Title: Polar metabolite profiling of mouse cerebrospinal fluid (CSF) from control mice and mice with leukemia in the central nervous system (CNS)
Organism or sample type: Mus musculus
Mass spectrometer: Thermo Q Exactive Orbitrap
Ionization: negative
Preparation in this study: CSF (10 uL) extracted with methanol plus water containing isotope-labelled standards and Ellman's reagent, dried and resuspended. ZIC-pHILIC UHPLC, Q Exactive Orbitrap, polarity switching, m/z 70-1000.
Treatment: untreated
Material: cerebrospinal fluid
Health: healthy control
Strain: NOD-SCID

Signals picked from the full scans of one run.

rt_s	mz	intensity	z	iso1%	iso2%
525	334.068	8.7e5	-	-	-
525	447.059	8.3e5	-	-	-
525	422.099	7.8e5	-	-	-
525	363.057	7.7e5	-	-	-
525	497.096	7.5e5	-	-	-
525	509.095	5.7e5	-	-	-
525	394.082	5.7e5	-	-	-
527	479.085	2.3e6	-	-	-
527	185.013	1.0e6	-	-	-
527	118.015	9.9e5	-	-	-
527	523.075	8.6e5	-	-	-
527	222.992	8.5e5	-	-	-
527	392.065	8.1e5	-	-	-
527	245.039	8.0e5	-	-	-
527	349.023	7.7e5	-	-	-
527	275.054	7.6e5	-	-	-
527	358.039	7.6e5	-	-	-
527	507.081	7.5e5	-	-	-
527	299.022	7.4e5	-	-	-
527	305.016	7.0e5	-	-	-
527	434.076	6.9e5	-	-	-
527	463.091	6.8e5	-	-	-
527	393.049	6.7e5	-	-	-
527	521.096	6.4e5	-	-	-
527	410.083	6.1e5	-	-	-
527	238.048	6.1e5	-	-	-
527	485.038	5.6e5	-	-	-
527	352.054	5.4e5	-	-	-
527	388.058	5.1e5	-	-	-
527	330.060	5.0e5	-	-	-
528	132.868	2.9e6	-	-	-
528	144.006	1.8e6	-	-	-
528	216.993	1.4e6	-	-	-
528	419.064	7.5e5	-	-	-
528	491.086	7.1e5	-	-	-
528	392.083	4.3e5	-	-	-
530	427.074	3.4e6	1	24	-
530	345.027	3.1e6	1	19	-
530	500.126	2.8e6	-	-	-
530	333.064	2.6e6	-	-	-
530	434.063	2.5e6	-	-	-
530	154.993	2.4e6	-	-	-
530	134.865	1.8e6	-	-	-
530	436.063	1.4e6	-	-	-
530	145.254	1.3e6	-	-	-
530	344.031	9.3e5	-	-	-
530	369.047	9.1e5	-	-	-
530	422.004	9.1e5	-	-	-
530	493.065	7.4e5	-	-	-
530	420.059	7.2e5	-	-	-
530	332.031	7.1e5	-	-	-
530	86.001	6.5e5	-	-	-
530	491.103	6.2e5	-	-	-
530	273.026	6.1e5	-	-	-
530	365.994	6.1e5	-	-	-
530	381.049	5.9e5	-	-	-
530	406.044	5.7e5	-	-	-
530	261.025	5.0e5	-	-	-
531	360.026	5.6e5	-	-	-
531	332.068	5.6e5	-	-	-
531	118.051	4.0e6	-	-	-
531	135.036	3.7e6	-	-	-
531	145.027	2.9e6	-	-	-
531	154.062	2.7e6	-	-	-
531	305.033	2.0e6	-	-	-
531	333.028	2.0e6	-	-	-
531	515.089	1.6e6	-	-	-
531	485.079	1.3e6	-	-	-
531	352.042	1.2e6	-	-	-
531	423.078	1.2e6	-	-	-
531	219.051	9.2e5	-	-	-
531	91.700	8.7e5	-	-	-
531	351.057	7.5e5	-	-	-
531	290.088	6.2e5	-	-	-
531	289.020	5.7e5	-	-	-
531	393.080	5.5e5	-	-	-
531	378.049	5.0e5	-	-	-
531	275.053	4.9e5	-	-	-
531	420.085	4.9e5	-	-	-
531	332.043	4.9e5	-	-	-
531	437.060	4.4e5	-	-	-
533	355.052	1.9e6	1	23	-
533	214.997	4.7e6	-	-	-
533	220.046	3.8e6	-	-	-
533	196.025	2.8e6	-	-	-
533	155.035	1.9e6	-	-	-
533	429.090	1.7e6	-	-	-
533	163.073	1.7e6	-	-	-
533	255.015	1.7e6	-	-	-
533	70.946	1.6e6	-	-	-
533	184.025	1.3e6	-	-	-
533	172.025	1.2e6	-	-	-
533	423.059	1.2e6	-	-	-
533	241.036	1.1e6	-	-	-
533	412.074	1.0e6	-	-	-
533	439.074	9.9e5	-	-	-
533	307.056	9.8e5	-	-	-
533	226.996	9.2e5	-	-	-
533	222.992	8.6e5	-	-	-
533	246.057	6.9e5	-	-	-
533	238.065	6.6e5	-	-	-
533	315.016	6.5e5	-	-	-
533	374.074	6.0e5	-	-	-
533	347.043	5.2e5	-	-	-
533	357.095	5.1e5	-	-	-
533	286.057	4.5e5	-	-	-
534	378.037	2.5e6	-	-	-
534	361.023	2.0e6	-	-	-
534	540.987	1.7e6	-	-	-
534	283.023	1.2e6	-	-	-
535	185.004	4.2e6	-	-	-
535	323.043	3.7e6	1	14	-
535	423.090	3.2e6	-	-	-
535	367.033	1.7e6	-	-	-
535	215.021	1.4e6	-	-	-
535	395.084	1.4e6	-	-	-
535	130.062	1.3e6	-	-	-
535	226.018	1.1e6	-	-	-
535	322.047	1.1e6	-	-	-
535	206.031	9.9e5	-	-	-
535	232.066	9.8e5	-	-	-
535	395.064	9.0e5	-	-	-
535	367.106	7.2e5	-	-	-
535	501.130	7.1e5	-	-	-
535	228.051	6.9e5	-	-	-
535	239.020	6.6e5	-	-	-
535	350.054	6.4e5	-	-	-
535	258.062	6.3e5	-	-	-
535	246.034	6.1e5	-	-	-
535	487.095	5.9e5	-	-	-
535	285.038	5.9e5	-	-	-
535	319.031	4.7e5	-	-	-
535	376.089	4.5e5	-	-	-
535	477.070	4.2e5	-	-	-
536	218.033	3.6e6	-	-	-
536	169.992	3.5e6	-	-	-
536	409.080	3.4e6	1	16	-
536	197.022	3.1e6	-	-	-
536	353.037	3.0e6	1	19	-
536	319.048	1.8e6	-	-	-
536	162.041	1.7e6	-	-	-
536	350.042	1.6e6	-	-	-
536	343.052	1.6e6	-	-	-
536	162.839	1.5e6	-	-	-
536	377.073	1.4e6	-	-	-
536	362.994	9.0e5	-	-	-
536	408.084	8.3e5	-	-	-
536	229.959	7.9e5	-	-	-
536	321.063	7.9e5	-	-	-
536	255.992	6.9e5	-	-	-
536	371.061	6.9e5	-	-	-
536	403.089	6.7e5	-	-	-
536	394.081	6.7e5	-	-	-
536	304.037	6.5e5	-	-	-
536	383.083	5.3e5	-	-	-
536	379.051	4.9e5	-	-	-
536	303.054	4.9e5	-	-	-
536	381.014	4.2e5	-	-	-
537	439.149	1.5e6	1	14	-
537	325.998	6.5e5	-	-	-
538	276.988	4.3e6	-	-	-
538	197.808	3.3e6	-	-	-
538	364.992	3.3e6	-	-	-
538	275.041	2.9e6	-	-	-
538	138.020	2.4e6	-	-	-
538	195.811	2.4e6	-	-	-
538	350.976	2.3e6	-	-	-
538	426.938	2.3e6	-	-	-
538	199.805	1.6e6	-	-	-
538	118.999	9.8e5	-	-	-
538	130.015	9.1e5	-	-	-
538	344.008	7.2e5	-	-	-
538	424.093	6.9e5	-	-	-
538	279.072	6.7e5	-	-	-
538	349.060	5.4e5	-	-	-
538	394.069	4.6e5	-	-	-
538	288.073	4.5e5	-	-	-
538	348.094	4.4e5	-	-	-
538	323.026	4.3e5	-	-	-
539	310.067	5.0e6	-	-	-
539	357.068	4.7e6	1	11	-
539	369.085	2.7e6	-	-	-
539	84.009	2.6e6	-	-	-
539	327.057	2.4e6	-	-	-
539	359.048	2.0e6	-	-	-
539	391.089	1.9e6	1	30	-
539	168.013	1.6e6	-	-	-
539	341.037	1.5e6	-	-	-
539	369.014	1.3e6	-	-	-
539	215.056	1.3e6	-	-	-
539	233.067	1.2e6	-	-	-
539	419.084	1.1e6	-	-	-
539	219.034	1.0e6	-	-	-
539	269.014	7.9e5	-	-	-
539	236.078	6.6e5	-	-	-
539	361.078	6.5e5	-	-	-
539	226.013	6.5e5	-	-	-
539	235.065	6.5e5	-	-	-
539	273.073	6.2e5	-	-	-
539	250.057	5.7e5	-	-	-
539	366.038	5.6e5	-	-	-
539	273.062	4.6e5	-	-	-
540	331.073	3.4e6	-	-	-
540	371.030	6.4e5	-	-	-
540	288.045	6.3e5	-	-	-
540	397.111	5.0e5	-	-	-
541	345.068	3.8e6	1	11	35
541	373.045	3.3e6	1	14	-
541	229.977	3.3e6	-	-	-
541	355.035	2.4e6	1	18	-
541	223.046	1.2e6	-	-	-
541	396.025	1.0e6	-	-	-
541	451.022	9.9e5	-	-	-
541	352.069	8.6e5	-	-	-
541	397.080	6.9e5	-	-	-
541	275.093	6.8e5	-	-	-
541	363.094	6.6e5	-	-	-
541	169.062	6.2e5	-	-	-
541	295.067	5.9e5	-	-	-
541	227.020	5.1e5	-	-	-
541	239.020	5.0e5	-	-	-
541	405.096	4.2e5	-	-	-
542	294.083	5.2e5	-	-	-
542	287.041	4.4e6	-	-	-
542	353.072	2.6e6	1	22	19
542	193.035	2.3e6	-	-	-
542	165.098	2.2e6	-	-	-
542	329.073	2.1e6	-	-	-
542	339.058	2.1e6	-	-	-
542	343.042	1.9e6	-	-	-
542	222.999	1.8e6	-	-	-
542	192.052	1.2e6	-	-	-
542	284.041	9.1e5	-	-	-
542	155.018	8.9e5	-	-	-
542	535.097	8.8e5	1	39	-
542	246.062	8.8e5	-	-	-
542	276.073	8.4e5	-	-	-
542	339.240	7.8e5	-	-	-
542	84.770	7.2e5	-	-	-
542	368.089	7.0e5	-	-	-
542	253.057	6.3e5	-	-	-
542	263.021	5.6e5	-	-	-
542	315.036	5.5e5	-	-	-
542	313.067	5.2e5	-	-	-
542	437.094	4.7e5	-	-	-
542	334.059	4.4e5	-	-	-
544	299.041	6.0e5	-	-	-
544	88.040	4.5e6	-	-	-
544	262.057	3.1e6	-	-	-
544	291.072	3.0e6	-	-	-
544	352.094	2.9e6	-	-	-
544	351.094	2.8e6	-	-	-
544	339.096	2.8e6	-	-	-
544	141.019	2.6e6	-	-	-
544	138.020	2.4e6	-	-	-
544	131.035	1.7e6	-	-	-
544	320.063	1.6e6	-	-	-
544	249.025	1.6e6	-	-	-
544	403.052	1.2e6	-	-	-
544	302.052	1.1e6	-	-	-
544	497.096	1.1e6	-	-	-
544	343.033	1.0e6	-	-	-
544	82.954	9.0e5	-	-	-
544	202.036	7.7e5	-	-	-
544	181.014	7.0e5	-	-	-
544	339.036	7.0e5	-	-	-
544	527.043	7.0e5	-	-	-
544	315.094	6.8e5	-	-	-
544	367.106	6.4e5	-	-	-
544	351.056	5.7e5	-	-	-
544	274.057	5.6e5	-	-	-
544	380.037	5.1e5	-	-	-
544	469.101	4.9e5	-	-	-
544	455.050	4.9e5	-	-	-
544	536.045	4.8e5	-	-	-
544	483.117	4.5e5	-	-	-
546	338.063	4.7e6	-	-	-
546	143.035	4.3e6	-	-	-
546	161.046	4.2e6	-	-	-
546	142.015	3.3e6	-	-	-
546	467.086	3.0e6	1	14	-
546	367.069	2.9e6	1	19	-
546	411.095	2.2e6	1	25	-
546	153.031	2.2e6	-	-	-
546	191.037	1.8e6	-	-	-
546	364.992	1.8e6	-	-	-
546	354.093	1.7e6	-	-	-
546	276.988	1.6e6	-	-	-
546	259.985	1.5e6	-	-	-
546	586.993	1.5e6	-	-	-
546	428.030	1.2e6	1	27	-
546	278.057	1.2e6	-	-	-
546	309.916	1.2e6	-	-	-
546	426.938	1.1e6	-	-	-
546	149.046	9.2e5	-	-	-
546	260.992	9.0e5	-	-	-
546	389.073	8.9e5	-	-	-
546	451.090	8.8e5	-	-	-
546	366.074	8.6e5	-	-	-
546	214.049	8.0e5	-	-	-
546	365.073	7.6e5	-	-	-
546	421.080	7.2e5	-	-	-
546	392.065	6.6e5	-	-	-
546	625.951	6.4e5	-	-	-
546	466.089	6.4e5	-	-	-
546	406.100	5.8e5	-	-	-
546	189.041	5.3e5	-	-	-
546	371.063	5.2e5	-	-	-
546	183.030	5.1e5	-	-	-
546	351.084	5.1e5	-	-	-
546	507.080	4.7e5	-	-	-
546	272.041	4.5e5	-	-	-
546	245.078	4.2e5	-	-	-
546	370.089	4.2e5	-	-	-
546	280.056	4.2e5	-	-	-
547	257.982	1.4e6	-	-	-
547	457.084	5.5e5	-	-	-
547	233.030	1.2e6	-	-	-
547	95.014	1.1e6	-	-	-
547	280.068	1.0e6	-	-	-
547	391.069	8.1e5	-	-	-
547	325.058	7.5e5	-	-	-
547	205.035	6.7e5	-	-	-
547	359.120	6.5e5	-	-	-
547	381.104	6.5e5	-	-	-
547	417.068	6.5e5	-	-	-
547	509.096	5.7e5	-	-	-
547	244.046	5.2e5	-	-	-
547	261.025	5.0e5	-	-	-
547	405.084	4.2e5	-	-	-
548	438.094	2.9e6	-	-	-
548	381.085	2.4e6	-	-	-
548	267.061	7.1e5	-	-	-
549	263.041	2.9e6	-	-	-
549	393.068	1.9e6	-	-	-
549	418.068	1.7e6	-	-	-
549	453.106	1.6e6	-	-	-
549	436.081	1.5e6	-	-	-
549	377.054	1.5e6	-	-	-
549	385.042	1.4e6	-	-	-
549	221.030	1.2e6	-	-	-
549	282.062	1.2e6	1	31	-
549	241.036	1.0e6	-	-	-
549	453.070	9.9e5	-	-	-
549	380.065	9.5e5	-	-	-
549	383.064	7.0e5	-	-	-
549	211.025	6.9e5	-	-	-
549	197.996	6.8e5	-	-	-
549	523.112	6.1e5	-	-	-
549	367.088	6.0e5	-	-	-
549	184.062	5.9e5	-	-	-
549	178.992	5.8e5	-	-	-
549	245.040	5.5e5	-	-	-
549	366.086	4.8e5	-	-	-
549	433.099	4.7e5	-	-	-
549	452.109	4.6e5	-	-	-
549	268.083	4.4e5	-	-	-
549	531.120	4.3e5	-	-	-
549	267.072	4.2e5	-	-	-
550	395.064	1.0e6	-	-	-
550	125.024	3.9e6	-	-	-
550	158.046	1.5e6	-	-	-
550	266.088	1.5e6	-	-	-
550	293.069	1.1e6	-	-	-
550	115.040	1.0e6	-	-	-
550	260.041	9.0e5	-	-	-
550	465.105	5.3e5	-	-	-
550	395.047	5.1e5	-	-	-
550	237.125	4.4e5	-	-	-
550	449.094	4.2e5	-	-	-
552	333.048	1.2e6	-	-	-
552	391.052	8.5e5	-	-	-
552	437.075	2.0e6	1	26	-
552	145.009	1.2e6	-	-	-
552	389.054	1.2e6	-	-	-
552	325.126	1.1e6	-	-	-
552	197.977	7.7e5	-	-	-
552	160.033	6.8e5	-	-	-
552	363.057	6.4e5	-	-	-
552	200.986	6.2e5	-	-	-
552	281.031	6.2e5	-	-	-
552	371.084	6.0e5	-	-	-
552	433.080	5.3e5	-	-	-
554	157.014	1.3e6	-	-	-
554	328.068	1.1e6	-	-	-
554	202.072	8.3e5	-	-	-
554	304.036	5.8e5	-	-	-
554	467.104	4.5e5	-	-	-
555	379.070	3.8e6	1	12	-
555	383.047	3.7e6	1	17	-
555	357.047	2.7e6	-	-	-
555	465.070	2.2e6	-	-	-
555	445.044	2.0e6	1	19	-
555	305.033	1.7e6	1	4	-
555	277.037	1.5e6	-	-	-
555	353.993	1.5e6	1	6	-
555	378.074	1.1e6	-	-	-
555	146.059	9.9e5	-	-	-
555	145.068	9.6e5	-	-	-
555	123.009	6.8e5	-	-	-
